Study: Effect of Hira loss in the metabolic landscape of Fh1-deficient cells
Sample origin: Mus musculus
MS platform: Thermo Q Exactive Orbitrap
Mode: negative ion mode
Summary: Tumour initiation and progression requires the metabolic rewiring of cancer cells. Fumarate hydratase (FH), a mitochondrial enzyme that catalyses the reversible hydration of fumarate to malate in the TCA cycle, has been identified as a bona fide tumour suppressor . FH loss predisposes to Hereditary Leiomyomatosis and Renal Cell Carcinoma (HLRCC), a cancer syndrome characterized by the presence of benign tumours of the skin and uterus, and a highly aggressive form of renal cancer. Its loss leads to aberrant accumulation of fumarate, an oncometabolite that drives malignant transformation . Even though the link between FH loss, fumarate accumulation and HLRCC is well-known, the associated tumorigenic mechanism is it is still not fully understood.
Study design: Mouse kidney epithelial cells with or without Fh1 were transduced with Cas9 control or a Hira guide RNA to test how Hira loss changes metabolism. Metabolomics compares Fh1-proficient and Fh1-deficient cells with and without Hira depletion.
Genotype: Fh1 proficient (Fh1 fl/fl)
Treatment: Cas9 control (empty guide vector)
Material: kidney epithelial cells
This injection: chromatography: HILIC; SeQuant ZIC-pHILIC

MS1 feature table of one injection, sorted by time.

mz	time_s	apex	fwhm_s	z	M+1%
174.918	1025	3.7e5	16	-	-
256.864	1025	1.8e5	10	-	-
296.857	1025	1.4e5	9	-	-
134.971	1025	9.8e4	9	-	-
134.926	1028	1.6e5	13	-	-
250.037	1028	1.1e5	41	-	-
136.962	1028	1.0e5	34	-	-
85.029	1029	2.8e5	63	-	-
123.902	1029	2.5e5	159	-	-
266.011	1029	9.9e4	15	-	-
167.852	1030	1.5e5	167	-	-
139.007	1031	3.2e5	9	-	-
116.929	1031	2.7e5	7	-	-
134.047	1031	1.0e5	97	-	-
125.900	1032	9.1e4	19	-	-
169.850	1033	2.0e5	156	-	-
78.959	1036	2.6e5	26	-	-
139.007	1037	4.2e5	6	-	-
338.989	1038	8.9e4	146	-	-
76.970	1042	2.8e5	31	-	-
101.981	1042	9.4e4	34	-	-
138.020	1044	6.8e5	20	-	-
181.072	1045	1.4e5	89	-	-
400.869	1045	8.6e4	25	-	-
154.037	1046	1.5e5	89	-	-
334.897	1046	1.5e5	25	-	-
78.959	1049	2.7e5	5	-	-
266.741	1050	9.1e4	124	-	-
146.966	1051	3.1e5	50	-	-
78.959	1052	2.5e5	8	-	-
195.906	1052	1.3e5	139	-	-
268.740	1054	9.4e4	116	-	-
169.098	1056	1.0e6	31	-	-
264.909	1060	1.1e5	54	-	-
140.920	1061	1.4e5	145	-	-
78.959	1062	2.3e5	14	-	-
139.007	1068	6.6e5	31	-	-
76.970	1068	3.0e5	30	-	-
95.980	1068	2.5e5	311	-	-
125.900	1068	9.1e4	13	-	-
154.948	1070	3.6e5	39	-	-
80.917	1071	3.0e5	70	-	-
73.029	1073	3.4e5	17	-	-
224.916	1074	1.5e5	85	-	-
194.906	1075	8.4e5	139	-	-
154.948	1075	3.8e5	8	-	-
78.919	1075	2.5e5	155	-	-
103.999	1075	2.2e5	154	-	-
232.925	1075	1.8e5	100	-	-
93.035	1076	9.8e5	12	-	-
129.033	1078	1.6e5	60	-	-
173.958	1081	2.3e5	134	1	16
444.200	1083	1.7e5	139	-	-
129.033	1083	1.6e5	6	-	-
142.917	1083	1.4e5	143	-	-
85.029	1084	2.7e5	14	-	-
96.977	1084	1.7e5	309	-	-
73.029	1087	3.3e5	52	-	-
154.948	1089	3.8e5	84	-	-
94.993	1091	6.0e5	6	-	-
85.029	1091	2.6e5	12	-	-
93.035	1093	9.8e5	18	-	-
78.959	1093	2.2e5	5	-	-
174.955	1093	1.6e5	128	-	-
139.007	1094	8.2e5	14	-	-
138.020	1094	6.9e5	34	-	-
100.986	1095	8.1e5	8	-	-
195.051	1095	1.3e5	154	-	-
94.993	1099	6.5e5	7	-	-
100.986	1101	7.1e5	41	-	-
78.959	1101	2.3e5	17	-	-
93.035	1102	9.9e5	18	-	-
138.020	1102	6.5e5	9	-	-
91.040	1102	4.2e5	104	-	-
130.087	1104	4.3e5	167	-	-
156.909	1104	1.4e5	22	-	-
80.917	1106	2.7e5	17	-	-
87.045	1109	7.9e5	136	-	-
139.007	1110	8.9e5	15	-	-
133.014	1113	2.6e5	151	-	-
78.959	1116	2.0e5	19	-	-
94.993	1117	7.6e5	9	-	-
85.029	1117	2.7e5	33	-	-
129.033	1117	1.7e5	37	-	-
125.900	1117	9.0e4	14	-	-
87.009	1120	3.0e5	103	-	-
170.997	1121	9.7e5	160	-	-
116.929	1121	6.4e5	137	-	-
165.020	1122	4.1e5	168	-	-
235.954	1122	2.0e5	94	-	-
80.917	1126	2.7e5	68	-	-
93.035	1127	9.5e5	11	-	-
73.029	1129	3.3e5	77	-	-
94.993	1130	7.9e5	12	-	-
138.020	1132	6.5e5	38	-	-
252.885	1133	9.8e4	96	-	-
78.959	1139	2.0e5	14	-	-
174.947	1141	1.4e5	171	-	-
156.949	1141	1.0e5	128	-	-
87.009	1142	3.0e5	22	-	-
115.040	1142	2.8e5	181	-	-
192.023	1143	2.3e5	80	-	-
147.030	1147	4.9e5	158	-	-
254.883	1147	1.0e5	89	-	-
94.993	1149	8.4e5	21	-	-
91.040	1149	4.4e5	48	-	-
85.029	1149	2.7e5	25	-	-
138.020	1153	6.2e5	26	-	-
172.026	1153	9.4e4	90	-	-
93.035	1155	9.7e5	15	-	-
78.959	1155	1.7e5	11	-	-
124.041	1158	5.2e5	160	-	-
87.009	1158	3.3e5	260	-	-
306.077	1160	1.8e5	103	-	-
125.900	1160	9.3e4	19	-	-
111.009	1161	2.2e5	104	-	-
139.007	1163	1.1e6	55	-	-
93.035	1163	9.7e5	8	-	-
78.959	1163	1.7e5	5	-	-
308.058	1165	1.1e5	210	-	-
100.986	1166	5.1e5	28	-	-
76.970	1166	2.4e5	37	-	-
129.033	1166	2.1e5	99	-	-
90.971	1169	2.2e5	226	-	-
133.053	1169	1.5e5	222	-	-
139.007	1172	1.0e6	6	-	-
94.993	1172	9.2e5	13	-	-
139.007	1175	9.0e5	5	-	-
116.035	1175	1.1e5	238	-	-
93.035	1180	9.5e5	14	-	-
139.007	1180	9.1e5	47	-	-
78.959	1182	1.4e5	9	-	-
130.087	1186	3.9e5	31	-	-
138.020	1188	6.2e5	20	-	-
76.970	1188	2.1e5	33	-	-
120.972	1191	3.4e5	193	-	-
93.035	1194	9.8e5	17	-	-
94.993	1194	9.7e5	27	-	-
78.959	1201	1.3e5	5	-	-
105.019	1203	9.0e4	252	-	-
124.041	1204	5.1e5	11	-	-
78.959	1211	1.4e5	43	-	-
98.967	1211	1.4e5	260	-	-
170.102	1212	4.1e5	46	-	-
85.029	1212	2.6e5	7	-	-
93.035	1216	9.2e5	13	-	-
138.020	1216	6.2e5	23	-	-
124.041	1216	5.5e5	18	-	-
139.051	1216	9.0e4	279	-	-
328.926	1218	1.0e5	124	-	-
164.072	1219	1.0e5	273	-	-
76.970	1223	2.1e5	6	-	-
93.035	1224	9.4e5	9	-	-
176.936	1224	1.1e5	180	-	-
93.035	1229	9.8e5	12	-	-
139.007	1230	1.1e6	6	-	-
87.045	1230	7.9e5	17	-	-
138.020	1230	6.2e5	13	-	-
94.993	1231	1.0e6	19	-	-
118.009	1232	9.8e4	224	-	-
76.970	1235	2.5e5	80	-	-
172.970	1235	2.0e5	156	-	-
125.900	1235	9.0e4	19	-	-
129.092	1236	8.0e5	165	-	-
129.033	1236	1.8e5	48	-	-
117.929	1237	9.4e4	46	-	-
116.929	1238	7.8e5	47	-	-
406.903	1238	1.8e5	59	1	24
124.041	1239	5.4e5	84	-	-
194.906	1243	1.0e6	45	-	-
250.948	1245	1.2e5	138	-	-
195.906	1246	1.4e5	42	-	-
272.884	1246	8.6e4	44	-	-
78.959	1247	1.0e5	34	-	-
80.917	1250	4.2e5	24	-	-
78.919	1251	3.9e5	27	-	-
93.035	1253	1.0e6	22	-	-
80.917	1255	4.4e5	6	-	-
154.948	1256	4.8e5	26	-	-
142.917	1256	1.9e5	106	-	-
235.122	1259	1.0e5	28	-	-
80.917	1263	4.8e5	7	-	-
78.919	1263	4.7e5	37	-	-
140.920	1265	1.9e5	111	-	-
361.261	1265	9.2e4	14	-	-
252.885	1266	3.0e5	80	-	-
254.883	1266	3.0e5	94	-	-
111.000	1266	1.2e5	18	-	-
154.948	1271	5.9e5	25	-	-
125.900	1275	1.4e5	27	-	-
93.035	1277	1.0e6	21	-	-
235.954	1278	3.9e5	96	-	-
171.848	1278	1.3e5	105	-	-
125.900	1279	1.2e5	11	-	-
313.932	1284	2.0e5	87	-	-
80.917	1290	3.4e5	8	-	-
125.900	1290	1.5e5	8	-	-
154.948	1296	5.4e5	7	-	-
220.767	1296	9.5e4	72	-	-
222.765	1301	2.0e5	91	-	-
